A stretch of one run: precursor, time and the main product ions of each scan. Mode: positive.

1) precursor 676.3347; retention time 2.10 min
84.0451 / 57
136.0763 / 53
185.0921 / 58
185.1269 / 45
244.1321 / 99
302.1330 / 116
304.1121 / 46
322.1443 / 55
332.1445 / 50
407.2031 / 52
417.1894 / 53
597.8130 / 69
611.8130 / 710
612.3162 / 474
612.8151 / 281
613.3234 / 51
653.8278 / 53
667.3281 / 407
667.8271 / 282
668.3300 / 165
668.8258 / 108
676.3358 / 999

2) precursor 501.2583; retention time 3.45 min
70.0649 / 237
127.0848 / 70
133.0598 / 122
136.0761 / 142
155.0822 / 279
183.1478 / 102
204.1366 / 62
211.1450 / 63
213.0865 / 245
217.1358 / 136
230.1138 / 999
232.1212 / 65
233.1297 / 152
245.1304 / 68
252.1363 / 77
261.1241 / 155
301.1922 / 113
337.2225 / 272
338.2304 / 67
365.2167 / 126
399.2027 / 86
408.1951 / 66

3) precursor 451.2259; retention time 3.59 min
70.0642 / 355
85.0761 / 94
86.0591 / 148
113.0721 / 110
120.0450 / 733
129.1009 / 163
131.0878 / 113
136.0769 / 204
144.0845 / 115
146.1352 / 91
152.1055 / 105
178.0868 / 999
179.0890 / 184
188.0733 / 183
206.0827 / 255
229.1575 / 201
308.1428 / 92
359.8673 / 123
391.8567 / 145
431.7329 / 175
439.2239 / 95
440.2448 / 117

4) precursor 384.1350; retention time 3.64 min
169.0779 / 33
174.0553 / 44
211.0868 / 612
212.0916 / 66
223.0867 / 999
224.0912 / 198
240.1167 / 46
365.1314 / 34
366.1240 / 155
367.1280 / 46
384.1360 / 151

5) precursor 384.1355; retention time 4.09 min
116.0743 / 79
130.1049 / 54
135.0739 / 64
157.0767 / 68
183.1513 / 53
184.0766 / 82
196.0876 / 54
211.0870 / 590
212.0894 / 139
213.0987 / 74
222.9708 / 63
223.0857 / 999
224.0898 / 197
279.0960 / 51
283.1767 / 67
300.0559 / 55
330.1196 / 62
339.1359 / 54
354.1186 / 54
366.1250 / 282
367.1288 / 104
384.1324 / 90

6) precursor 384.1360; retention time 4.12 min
142.9634 / 68
143.0817 / 71
149.0347 / 85
164.9321 / 86
171.1112 / 79
180.0070 / 61
195.0019 / 64
210.0846 / 64
211.0876 / 445
212.0892 / 82
223.0869 / 999
223.1110 / 99
224.0912 / 95
225.0701 / 64
242.0391 / 72
257.0387 / 68
267.0818 / 66
309.3766 / 69
321.1173 / 81
354.1151 / 76
366.1230 / 239
384.1392 / 237

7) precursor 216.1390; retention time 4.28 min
72.9366 / 31
98.0179 / 33
98.9772 / 33
114.9481 / 118
130.0717 / 29
131.0795 / 43
131.9487 / 41
132.9587 / 135
132.9756 / 27
133.9252 / 29
141.9721 / 54
142.9543 / 185
144.0723 / 39
145.0764 / 44
146.0631 / 28
158.0594 / 38
159.0684 / 999
160.0734 / 124
161.0765 / 39
170.1879 / 29
172.0748 / 76
216.1378 / 885

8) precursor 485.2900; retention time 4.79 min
70.0632 / 176
71.0655 / 231
99.9885 / 235
102.0565 / 212
113.0628 / 219
127.0997 / 180
133.0842 / 204
171.9753 / 176
199.1478 / 192
207.1403 / 219
212.1203 / 208
214.1591 / 219
227.1439 / 208
253.1982 / 208
319.2456 / 188
337.2592 / 498
362.1260 / 192
367.1193 / 192
412.2849 / 999
413.1905 / 192
430.3008 / 215
470.2935 / 302

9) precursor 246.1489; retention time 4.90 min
98.0604 / 26
107.9770 / 22
110.0729 / 23
126.0052 / 29
130.0666 / 34
132.0423 / 28
144.0467 / 125
146.0574 / 23
154.0739 / 39
158.0578 / 70
159.0684 / 617
160.0686 / 60
161.0415 / 27
162.0554 / 267
162.8927 / 33
172.0746 / 128
186.0901 / 298
187.0973 / 62
200.1089 / 99
209.0776 / 27
210.0804 / 23
246.1502 / 999

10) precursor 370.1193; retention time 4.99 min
120.0457 / 81
123.0417 / 51
129.1043 / 96
139.0746 / 50
160.0519 / 68
162.0555 / 310
174.0551 / 999
175.0617 / 103
197.0715 / 629
198.0801 / 72
209.0708 / 559
209.0926 / 69
210.0773 / 127
211.0897 / 60
273.0715 / 49
273.1317 / 89
305.1132 / 50
325.1178 / 48
343.1188 / 58
352.1054 / 68
363.0857 / 53
370.1214 / 218

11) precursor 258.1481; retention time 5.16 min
98.9750 / 220
132.0452 / 79
144.0443 / 154
146.0605 / 99
158.0602 / 313
159.0666 / 337
160.0750 / 51
162.0548 / 114
172.0746 / 274
174.0543 / 103
175.0625 / 114
183.0681 / 182
184.0755 / 605
185.0821 / 182
186.0544 / 186
186.0889 / 66
188.0699 / 69
198.0912 / 999
199.0963 / 143
212.1064 / 165
226.1235 / 63
258.1484 / 946

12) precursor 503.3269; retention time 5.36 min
242.1535 / 72
244.1694 / 999
245.1735 / 197
260.1646 / 925
261.1671 / 123
262.1694 / 21

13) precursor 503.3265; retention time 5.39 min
242.1538 / 67
243.1576 / 22
244.1691 / 999
245.1725 / 187
246.1752 / 21
260.1642 / 829
261.1673 / 162

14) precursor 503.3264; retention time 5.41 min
242.1534 / 58
243.1563 / 27
244.1690 / 999
245.1721 / 173
260.1639 / 805
261.1683 / 126

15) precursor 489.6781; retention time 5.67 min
268.0973 / 345
280.0600 / 63
298.0769 / 63
305.0825 / 172
305.1092 / 43
306.0851 / 54
314.0863 / 232
315.0917 / 33
319.0972 / 390
320.0989 / 50
324.0556 / 45
328.1017 / 235
329.1041 / 32
333.1125 / 999
334.1175 / 154
335.1086 / 39
342.0701 / 34
342.1164 / 595
343.1213 / 72
370.0965 / 45
412.1058 / 45
489.6799 / 110

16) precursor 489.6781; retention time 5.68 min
268.0973 / 322
269.1006 / 56
280.0650 / 95
292.0936 / 27
298.0771 / 49
305.0813 / 219
314.0879 / 108
315.0927 / 22
316.0855 / 36
319.0968 / 343
320.0995 / 49
328.1028 / 318
329.1056 / 35
333.1122 / 999
334.1139 / 102
335.1090 / 29
336.1179 / 44
342.1172 / 543
343.1216 / 91
370.0992 / 72
412.1058 / 23
489.6759 / 179

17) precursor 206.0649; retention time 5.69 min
72.9357 / 500
132.9987 / 619
140.9504 / 445
149.0674 / 467
168.0339 / 467
178.0941 / 510
184.1127 / 999
186.1222 / 445
196.1118 / 500

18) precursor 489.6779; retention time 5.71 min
268.0971 / 306
269.1016 / 100
280.0674 / 69
298.0750 / 40
305.0813 / 130
313.0832 / 22
314.0854 / 167
319.0975 / 242
320.0991 / 25
324.0571 / 42
328.1027 / 296
333.1125 / 999
334.1150 / 167
335.1134 / 34
336.1196 / 39
342.0641 / 27
342.1171 / 573
343.1196 / 59
344.1159 / 40
370.0952 / 70
412.1122 / 23
489.6791 / 129

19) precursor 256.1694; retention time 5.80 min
130.0656 / 65
132.0442 / 46
142.9539 / 69
146.0596 / 207
147.0684 / 97
158.0609 / 42
159.0685 / 850
160.0751 / 64
172.0761 / 537
173.0832 / 205
174.0551 / 139
175.0634 / 423
184.0758 / 407
185.0816 / 247
186.0555 / 999
186.0918 / 110
188.0732 / 89
198.0929 / 99
199.0968 / 75
200.0735 / 60
200.1078 / 40
256.1698 / 768

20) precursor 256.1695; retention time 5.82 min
130.0642 / 32
132.9565 / 29
146.0614 / 138
147.0685 / 56
158.0590 / 40
159.0678 / 999
160.0752 / 49
168.0794 / 83
172.0752 / 459
173.0841 / 152
174.0550 / 90
175.0629 / 206
184.0753 / 493
185.0829 / 220
186.0550 / 729
186.0901 / 105
188.0685 / 89
198.0904 / 64
199.0978 / 36
200.0720 / 66
201.0773 / 50
256.1693 / 707

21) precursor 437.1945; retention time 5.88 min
123.0467 / 31
136.0627 / 33
137.1353 / 30
151.0734 / 47
152.0362 / 37
193.1703 / 32
245.1275 / 30
259.1066 / 47
262.0907 / 31
272.9945 / 32
279.2087 / 41
287.0139 / 56
289.0099 / 285
290.0141 / 69
301.0115 / 39
307.0271 / 72
332.9862 / 46
333.9904 / 177
334.9911 / 61
403.1714 / 30
411.2842 / 43
437.1941 / 999

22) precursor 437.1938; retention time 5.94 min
98.9758 / 16
119.0851 / 16
139.0095 / 15
225.0654 / 17
234.0886 / 18
240.9841 / 20
244.0317 / 17
263.1009 / 17
274.9904 / 37
287.0128 / 44
289.0104 / 247
299.9977 / 21
301.0125 / 21
303.1223 / 22
305.0016 / 28
327.1051 / 17
333.9879 / 142
334.9917 / 50
369.1129 / 17
400.1960 / 20
418.8586 / 17
437.1936 / 999

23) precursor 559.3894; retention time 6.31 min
270.1851 / 418
271.1880 / 93
272.2007 / 911
273.2039 / 217
274.2083 / 25
288.1956 / 999
289.1991 / 214
290.2021 / 24
292.1663 / 25

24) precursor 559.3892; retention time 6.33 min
270.1848 / 498
271.1888 / 116
272.2005 / 999
273.2037 / 214
288.1958 / 980
289.1989 / 235
290.2029 / 24
292.1667 / 45

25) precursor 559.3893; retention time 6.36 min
270.1850 / 456
271.1892 / 44
272.2005 / 999
273.2038 / 236
286.1781 / 25
288.1960 / 899
289.1986 / 129
290.2000 / 36
292.1675 / 229
293.1719 / 47
294.1825 / 132

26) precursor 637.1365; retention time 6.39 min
139.1110 / 88
147.0646 / 94
153.1291 / 74
157.1230 / 51
171.1379 / 71
175.0632 / 177
239.0906 / 72
260.1643 / 685
261.1666 / 59
270.1861 / 51
276.9307 / 430
289.0101 / 158
294.9426 / 126
333.9888 / 112
415.1131 / 55
459.1062 / 140
534.0894 / 68
536.0892 / 999
537.0925 / 274
538.0886 / 176
559.1668 / 53
637.1357 / 234

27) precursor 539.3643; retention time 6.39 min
270.1851 / 999
271.1880 / 170
272.2001 / 423
273.2038 / 38

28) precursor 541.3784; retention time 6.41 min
270.1859 / 999
271.1883 / 205
272.2005 / 653
273.2049 / 86
274.2057 / 20

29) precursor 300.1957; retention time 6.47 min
98.9740 / 67
130.0637 / 72
132.0470 / 78
146.0603 / 105
159.0684 / 134
160.0781 / 101
162.0569 / 86
172.0775 / 180
173.0780 / 64
174.0532 / 102
175.0628 / 179
183.0683 / 83
184.0772 / 138
185.0822 / 96
186.0565 / 93
188.0699 / 117
198.0919 / 298
212.1064 / 108
226.1223 / 94
240.1360 / 89
298.3473 / 186
300.1952 / 999

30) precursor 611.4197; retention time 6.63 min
296.2022 / 22
298.2167 / 999
299.2218 / 200
313.2379 / 42
314.2115 / 812
315.2145 / 208
316.2194 / 24

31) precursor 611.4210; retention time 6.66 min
296.2031 / 30
298.2170 / 999
299.2216 / 256
313.2370 / 81
314.2119 / 983
315.2157 / 260
316.2170 / 22

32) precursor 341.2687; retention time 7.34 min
71.0851 / 111
107.0833 / 119
118.0720 / 97
132.0486 / 172
135.1190 / 168
159.0686 / 999
162.0549 / 158
172.0742 / 672
173.0821 / 346
175.0628 / 246
183.0690 / 112
186.0912 / 88
198.0908 / 143
214.1225 / 85
227.0567 / 83
228.0620 / 102
228.1400 / 95
230.1184 / 88
240.2370 / 192
244.1357 / 168
282.1863 / 91
324.2303 / 588

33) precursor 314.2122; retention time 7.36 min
91.0565 / 43
97.0672 / 46
120.0445 / 41
146.0618 / 161
147.0676 / 77
158.0615 / 34
170.0977 / 115
174.0537 / 89
175.0640 / 294
176.0693 / 75
177.0751 / 39
186.0579 / 50
186.0923 / 31
188.0708 / 190
198.0896 / 33
202.0860 / 54
210.0816 / 38
216.1001 / 36
268.0952 / 60
269.0996 / 52
312.1986 / 34
314.2127 / 999

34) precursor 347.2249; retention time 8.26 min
73.0290 / 144
89.0049 / 999
90.9989 / 69
97.0275 / 65
104.9999 / 175
106.0002 / 60
111.0860 / 87
113.1298 / 65
115.0215 / 59
119.0158 / 115
132.0257 / 72
133.0324 / 402
134.0357 / 65
136.0577 / 53
143.0172 / 457
144.0155 / 52
159.1152 / 65
161.0301 / 137
182.9531 / 68
223.1049 / 68
227.1635 / 56
345.1935 / 53

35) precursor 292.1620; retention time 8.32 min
159.0684 / 999
163.0975 / 66
173.0847 / 107
179.0879 / 40
183.0658 / 33
186.0923 / 28
189.1151 / 51
191.0810 / 42
194.1059 / 26
197.0835 / 26
221.1303 / 89
228.1396 / 41
233.1335 / 25
235.1450 / 43
241.1276 / 38
242.1355 / 44
255.1243 / 36
256.1502 / 50
278.1557 / 29
290.1196 / 27
290.1994 / 36
292.1600 / 140

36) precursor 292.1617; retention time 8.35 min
137.0559 / 43
159.0680 / 999
160.0722 / 38
161.0812 / 34
163.0990 / 126
165.0664 / 34
172.0744 / 80
173.0815 / 142
179.0838 / 65
184.0755 / 36
189.1159 / 69
198.0923 / 38
207.1172 / 41
221.1306 / 110
227.1133 / 49
233.1284 / 32
235.1464 / 68
242.1500 / 35
255.1243 / 96
256.1516 / 125
269.1399 / 52
292.1633 / 174

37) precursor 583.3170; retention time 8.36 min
189.1137 / 14
190.1258 / 9
242.1167 / 11
251.1295 / 10
260.1640 / 13
294.1890 / 11
298.2144 / 9
301.1494 / 10
322.1802 / 27
345.1599 / 117
346.1646 / 27
357.1832 / 9
435.3084 / 11
469.2759 / 9
511.3004 / 11
525.8948 / 20
526.8972 / 13
543.9145 / 9
544.9164 / 9
556.2974 / 11
581.3710 / 30
583.3154 / 999

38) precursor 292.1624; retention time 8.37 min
84.9989 / 42
146.0647 / 45
159.0676 / 999
162.0942 / 60
163.1003 / 87
164.1026 / 46
165.0659 / 40
173.0816 / 181
177.0897 / 37
178.0814 / 40
183.0655 / 55
184.0759 / 48
189.1147 / 59
191.0968 / 45
219.1015 / 40
221.1325 / 99
227.1174 / 37
235.1463 / 60
242.1355 / 55
242.1530 / 139
256.1519 / 148
270.1837 / 39

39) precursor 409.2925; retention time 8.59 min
119.0320 / 79
136.0756 / 57
149.0224 / 135
157.0524 / 87
157.0821 / 57
173.0854 / 64
184.0726 / 55
194.0441 / 57
202.8574 / 66
211.1306 / 170
215.1233 / 70
239.1599 / 90
240.1197 / 67
246.2326 / 57
251.0362 / 60
252.0536 / 119
253.0584 / 67
254.0359 / 57
255.0428 / 64
263.1954 / 58
293.1090 / 58
409.2901 / 999

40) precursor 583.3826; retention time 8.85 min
147.1208 / 51
211.1266 / 58
223.0716 / 49
239.1634 / 281
241.1670 / 84
270.0199 / 55
270.1839 / 76
271.1871 / 73
286.1772 / 175
331.1378 / 71
373.2318 / 64
385.2192 / 145
386.2252 / 72
411.2065 / 66
419.9797 / 54
421.2586 / 53
427.2403 / 52
437.3276 / 362
438.3252 / 66
523.9028 / 75
566.4305 / 78
583.3821 / 999

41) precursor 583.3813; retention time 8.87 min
141.1690 / 58
159.0682 / 57
165.1281 / 42
184.8906 / 59
193.0519 / 45
210.1416 / 41
239.1605 / 191
254.0444 / 65
260.1606 / 70
269.1490 / 54
301.1005 / 41
327.1730 / 45
385.2229 / 259
413.2539 / 50
421.0614 / 42
437.3269 / 229
438.3291 / 66
488.1014 / 42
525.8957 / 71
526.9008 / 88
564.2056 / 49
583.3823 / 999

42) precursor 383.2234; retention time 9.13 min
133.0989 / 90
137.0565 / 99
148.0354 / 78
159.0715 / 171
164.9911 / 86
172.0745 / 245
179.1086 / 95
186.0895 / 138
193.1225 / 101
210.0761 / 132
211.0812 / 92
214.1214 / 171
215.1306 / 82
218.0428 / 84
237.1101 / 95
239.0872 / 111
272.1619 / 105
301.2162 / 130
302.2164 / 95
312.2344 / 152
324.3252 / 107
383.2231 / 999

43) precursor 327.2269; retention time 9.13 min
95.0883 / 205
99.0810 / 148
104.9929 / 134
121.0990 / 152
175.0145 / 342
182.8960 / 169
184.0471 / 187
184.8927 / 385
185.0974 / 155
186.2237 / 999
194.9472 / 138
202.0804 / 191
207.9842 / 138
210.0807 / 141
244.9555 / 138
247.2002 / 138
284.2991 / 554
327.2275 / 794

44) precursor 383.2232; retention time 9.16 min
153.1278 / 79
159.0686 / 277
160.0719 / 58
172.0761 / 442
173.0823 / 127
184.8880 / 68
186.0912 / 138
187.0980 / 95
214.1258 / 49
215.1361 / 83
236.2380 / 45
242.1551 / 49
254.0343 / 47
256.1708 / 94
268.1770 / 45
270.1854 / 95
284.2069 / 75
301.1984 / 45
324.3221 / 95
327.2516 / 61
381.2976 / 76
383.2231 / 999

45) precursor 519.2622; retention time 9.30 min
71.0840 / 31
99.0475 / 28
125.0612 / 23
139.0372 / 28
153.1300 / 52
157.0915 / 29
159.0667 / 73
171.1368 / 46
194.0899 / 28
233.1126 / 32
250.0965 / 24
260.1673 / 98
261.1659 / 54
265.0631 / 26
274.9627 / 24
335.2164 / 40
353.2296 / 32
381.3012 / 42
389.1495 / 27
463.3039 / 78
479.2679 / 46
519.2593 / 999

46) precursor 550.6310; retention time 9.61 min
138.0610 / 13
155.0702 / 15
181.0859 / 13
183.0656 / 23
184.0706 / 14
193.1179 / 13
212.0950 / 21
217.1050 / 14
237.1485 / 15
286.1823 / 24
288.1978 / 17
298.3463 / 46
307.1124 / 18
319.2150 / 12
334.2077 / 12
335.2149 / 18
363.1747 / 26
379.2506 / 32
407.2713 / 64
408.2827 / 28
511.2974 / 21
550.6277 / 999

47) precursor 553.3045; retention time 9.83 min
251.0462 / 33
258.1502 / 23
260.1647 / 77
264.1759 / 24
270.1846 / 47
288.2049 / 25
298.3481 / 31
300.1895 / 28
307.1039 / 42
363.1729 / 85
363.2520 / 63
364.2516 / 26
381.2614 / 220
382.2666 / 82
391.2795 / 124
392.2840 / 42
419.2162 / 27
420.2358 / 24
550.6290 / 47
551.3923 / 426
551.6326 / 391
553.3043 / 999

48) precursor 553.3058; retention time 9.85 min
211.1302 / 84
251.0464 / 81
260.1681 / 73
270.1798 / 43
286.1825 / 44
307.1138 / 74
335.2208 / 61
353.2322 / 42
363.1719 / 155
363.2522 / 273
364.2566 / 58
381.2631 / 342
382.2699 / 66
391.2792 / 139
392.2791 / 43
413.2663 / 40
419.2379 / 67
511.3053 / 48
550.6349 / 151
551.3924 / 999
551.6323 / 321
553.3064 / 689

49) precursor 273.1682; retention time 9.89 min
146.0576 / 153
148.0738 / 85
159.0675 / 194
174.0566 / 71
175.0650 / 361
176.0720 / 166
188.0705 / 105
189.0769 / 118
190.0785 / 69
212.1645 / 77
232.0639 / 182
273.1676 / 999

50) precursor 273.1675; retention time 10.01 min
144.9904 / 108
146.0625 / 121
147.0666 / 156
159.0685 / 100
160.0741 / 80
172.0745 / 65
175.0622 / 438
186.0517 / 79
188.0737 / 136
196.0765 / 73
212.1576 / 79
232.0611 / 306
256.1814 / 83
273.1677 / 999

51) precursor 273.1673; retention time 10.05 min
131.0830 / 47
134.0596 / 46
159.0674 / 124
160.0708 / 44
161.0473 / 47
162.9087 / 57
172.0803 / 58
173.0883 / 47
174.1497 / 54
175.0620 / 329
176.0662 / 105
181.1051 / 62
186.0535 / 78
188.0707 / 65
232.0609 / 196
234.0573 / 50
258.1524 / 50
271.1471 / 44
273.1666 / 999

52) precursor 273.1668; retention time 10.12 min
81.0686 / 91
110.1008 / 67
147.0678 / 184
149.1594 / 75
159.0670 / 78
162.0561 / 155
174.0557 / 86
175.0636 / 430
176.0742 / 80
190.0907 / 67
191.0557 / 62
213.1787 / 72
215.1250 / 107
232.0603 / 334
242.1536 / 72
255.1738 / 145
273.1664 / 999

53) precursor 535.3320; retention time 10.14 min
251.0459 / 270
252.0523 / 30
282.2809 / 77
307.1088 / 488
308.1118 / 55
363.1717 / 999
364.1746 / 220
365.1773 / 34
419.2348 / 254
420.2390 / 85
441.2159 / 108
475.2967 / 111
497.2799 / 605
498.2829 / 103

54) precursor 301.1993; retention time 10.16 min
98.0412 / 57
108.0441 / 54
111.1176 / 66
137.0949 / 53
140.0730 / 61
147.0674 / 68
159.0692 / 73
175.0609 / 254
186.0541 / 149
188.0716 / 104
189.0781 / 96
200.0729 / 54
214.0945 / 65
215.0952 / 55
256.1606 / 70
294.9747 / 68
301.1974 / 999

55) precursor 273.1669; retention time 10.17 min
88.0764 / 46
104.0508 / 43
134.0629 / 45
144.9938 / 55
147.0674 / 38
150.1360 / 76
159.0724 / 145
160.0834 / 45
171.1192 / 49
173.1104 / 46
175.0636 / 310
185.0866 / 38
186.0541 / 197
188.0696 / 131
189.0763 / 48
230.1408 / 41
232.0602 / 171
233.0636 / 38
242.1492 / 38
273.1683 / 999

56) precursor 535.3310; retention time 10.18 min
251.0463 / 155
282.2790 / 51
283.2841 / 21
299.3039 / 27
307.1091 / 533
308.1119 / 129
309.1165 / 27
363.1713 / 999
364.1754 / 240
365.1733 / 26
419.2338 / 289
420.2380 / 87
441.2176 / 104
457.3473 / 43
475.3007 / 68
476.3001 / 31
495.2590 / 30
497.2783 / 724
498.2843 / 116
515.2799 / 20

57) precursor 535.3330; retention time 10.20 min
251.0468 / 267
252.0464 / 29
281.2929 / 25
282.2797 / 92
283.2836 / 23
307.1089 / 478
308.1111 / 77
363.1718 / 999
364.1768 / 227
365.1818 / 23
419.2347 / 403
420.2379 / 93
441.2199 / 93
457.3571 / 31
475.2950 / 104
476.2997 / 61
495.2603 / 35
497.2793 / 588
498.2837 / 110
533.3803 / 20

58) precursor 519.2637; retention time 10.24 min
122.1025 / 74
191.1044 / 74
232.0590 / 39
250.1431 / 229
251.0445 / 60
251.1509 / 126
252.0549 / 54
260.1688 / 89
278.1404 / 47
296.1488 / 80
307.1114 / 100
308.1147 / 106
309.1227 / 64
362.2708 / 44
363.1724 / 184
364.1746 / 381
365.1776 / 70
419.2378 / 49
420.2380 / 60
517.3487 / 45
517.3876 / 44
519.2620 / 999

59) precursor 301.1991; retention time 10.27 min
104.0671 / 64
105.0685 / 97
119.0919 / 115
123.0170 / 54
165.0877 / 53
175.0612 / 186
176.0744 / 53
186.0553 / 199
188.0742 / 83
189.0785 / 81
203.0818 / 52
209.0796 / 49
226.0842 / 65
269.0690 / 48
286.1780 / 49
301.1974 / 999

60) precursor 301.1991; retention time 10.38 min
101.0617 / 63
109.0990 / 61
111.0809 / 62
117.0685 / 64
130.0666 / 52
135.1170 / 48
158.1076 / 98
175.0653 / 54
176.0665 / 62
181.0821 / 48
188.0713 / 62
199.0633 / 56
200.0686 / 126
206.1625 / 56
214.0910 / 85
255.1599 / 157
301.1985 / 999

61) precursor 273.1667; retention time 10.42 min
124.9681 / 44
133.1004 / 41
142.0795 / 51
146.0631 / 50
156.0772 / 51
159.0688 / 156
161.0527 / 45
174.0499 / 76
175.0614 / 292
176.0670 / 105
186.0532 / 161
186.0811 / 56
189.0803 / 76
190.0493 / 57
202.0865 / 62
228.1053 / 39
232.0630 / 96
234.0597 / 41
257.1490 / 47
273.1666 / 999

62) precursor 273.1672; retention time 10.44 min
93.0586 / 57
146.0598 / 129
147.0629 / 54
159.0691 / 87
163.0893 / 55
175.0627 / 489
176.0641 / 76
186.0553 / 111
186.0944 / 75
188.0721 / 151
189.0808 / 61
202.0876 / 215
212.0812 / 72
214.0719 / 62
214.7862 / 64
231.1189 / 58
232.0613 / 57
242.1151 / 71
271.1549 / 112
271.1852 / 65
273.1674 / 999

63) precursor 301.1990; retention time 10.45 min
91.0499 / 59
117.0734 / 47
141.0701 / 51
146.0593 / 93
159.0672 / 67
168.0260 / 49
173.0795 / 57
174.0563 / 59
175.0652 / 84
176.0310 / 57
177.1587 / 53
188.0715 / 108
199.0612 / 55
212.2418 / 55
216.0920 / 47
216.1522 / 52
241.1042 / 70
268.2563 / 51
301.1977 / 999

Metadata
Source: Pseudomonas aeruginosa
Mass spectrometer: impact
Sample: setting: static 24-well plate, 37 C; strain: PAO1; medium: LB; time: 72 h
Title: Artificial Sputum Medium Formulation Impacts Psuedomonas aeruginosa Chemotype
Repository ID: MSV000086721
